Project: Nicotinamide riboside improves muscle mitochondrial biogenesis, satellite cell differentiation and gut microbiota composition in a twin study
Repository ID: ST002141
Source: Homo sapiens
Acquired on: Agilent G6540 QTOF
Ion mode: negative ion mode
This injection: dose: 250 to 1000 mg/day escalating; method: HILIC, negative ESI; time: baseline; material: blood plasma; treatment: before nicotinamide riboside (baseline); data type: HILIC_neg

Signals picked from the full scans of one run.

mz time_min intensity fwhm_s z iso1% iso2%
476.990 0.91 8.4e2 6 - - -
687.009 0.91 8.1e2 4 - - -
575.003 0.92 9.1e2 10 - - -
336.992 0.93 1.1e3 5 - - -
526.996 0.93 1.1e3 4 - - -
240.988 0.93 9.4e2 6 - - -
741.007 0.93 8.5e2 12 - - -
703.000 0.94 1.0e3 34 - - -
631.000 0.94 1.0e3 12 - - -
585.002 0.94 1.0e3 9 - - -
556.993 0.94 1.0e3 6 - - -
304.990 0.94 9.6e2 4 - - -
684.999 0.94 8.5e2 18 - - -
466.998 0.95 1.0e3 8 - - -
531.006 0.95 9.9e2 4 - - -
815.553 0.95 9.8e2 4 - - -
798.996 0.95 8.0e2 5 - - -
472.996 0.96 1.2e3 12 - - -
398.994 0.96 9.4e2 5 - - -
897.014 0.96 8.1e2 29 - - -
536.996 0.97 1.1e3 16 - - -
492.992 0.97 8.3e2 6 - - -
341.004 0.98 1.2e3 2 - - -
627.000 0.98 9.2e2 7 - - -
446.991 0.98 9.1e2 5 - - -
891.005 0.98 8.1e2 17 - - -
735.007 0.99 8.2e2 21 - - -
810.997 0.99 8.1e2 7 - - -
736.525 1.00 1.1e3 3 - - -
538.994 1.02 1.1e3 9 - - -
380.998 1.02 9.9e2 26 - - -
442.992 1.02 9.2e2 20 - - -
462.997 1.03 1.3e3 25 - - -
631.004 1.03 1.3e3 21 - - -
616.999 1.03 1.2e3 7 - - -
601.002 1.03 1.2e3 13 - - -
715.001 1.03 1.2e3 16 - - -
460.997 1.03 1.2e3 10 - - -
474.998 1.03 1.2e3 9 - - -
348.995 1.03 1.2e3 32 - - -
769.004 1.03 1.2e3 6 - - -
783.006 1.03 1.2e3 12 - - -
436.999 1.03 1.2e3 9 - - -
681.003 1.03 1.2e3 21 - - -
399.001 1.03 1.2e3 5 - - -
743.007 1.03 1.1e3 17 - - -
298.996 1.03 1.1e3 21 - - -
168.990 1.03 1.1e3 9 - - -
527.002 1.03 1.1e3 7 - - -
513.003 1.03 1.1e3 13 - - -
669.002 1.03 1.1e3 26 - - -
657.000 1.03 1.1e3 32 - - -
629.007 1.03 1.1e3 14 - - -
478.998 1.03 1.1e3 18 - - -
773.001 1.03 1.0e3 14 - - -
247.000 1.03 1.0e3 9 - - -
787.005 1.03 1.0e3 34 - - -
675.007 1.03 1.0e3 26 - - -
627.006 1.03 9.9e2 7 - - -
272.990 1.03 9.7e2 3 - - -
641.004 1.03 9.6e2 7 - - -
574.996 1.03 9.6e2 28 - - -
603.000 1.03 9.6e2 42 - - -
642.999 1.03 9.6e2 13 - - -
771.012 1.03 9.6e2 6 - - -
209.005 1.03 9.2e2 6 - - -
260.998 1.03 9.2e2 18 - - -
785.006 1.03 9.0e2 10 - - -
777.005 1.03 8.8e2 92 - - -
238.995 1.03 8.8e2 7 - - -
921.006 1.03 8.3e2 6 - - -
555.000 1.04 1.2e3 18 - - -
212.995 1.04 1.2e3 3 - - -
520.997 1.04 1.2e3 21 - - -
507.000 1.04 1.2e3 6 - - -
687.003 1.04 1.2e3 13 - - -
622.997 1.04 1.2e3 22 - - -
280.986 1.04 1.2e3 19 - - -
636.998 1.04 1.2e3 15 - - -
312.991 1.04 1.2e3 26 - - -
661.005 1.04 1.1e3 30 - - -
322.991 1.04 1.1e3 7 - - -
651.003 1.04 1.1e3 35 - - -
689.001 1.04 1.1e3 40 - - -
257.002 1.04 1.1e3 4 - - -
741.004 1.04 1.1e3 37 - - -
266.991 1.04 1.0e3 7 - - -
734.998 1.04 1.0e3 24 - - -
236.998 1.04 1.0e3 5 - - -
759.002 1.04 1.0e3 35 - - -
701.003 1.04 1.0e3 35 - - -
747.005 1.04 1.0e3 60 - - -
733.008 1.04 9.9e2 27 - - -
673.004 1.04 9.5e2 22 - - -
699.005 1.04 9.4e2 26 - - -
851.003 1.04 9.3e2 20 - - -
675.000 1.04 9.1e2 22 - - -
446.997 1.04 9.1e2 21 - - -
821.009 1.04 8.9e2 5 - - -
895.000 1.04 8.6e2 15 - - -
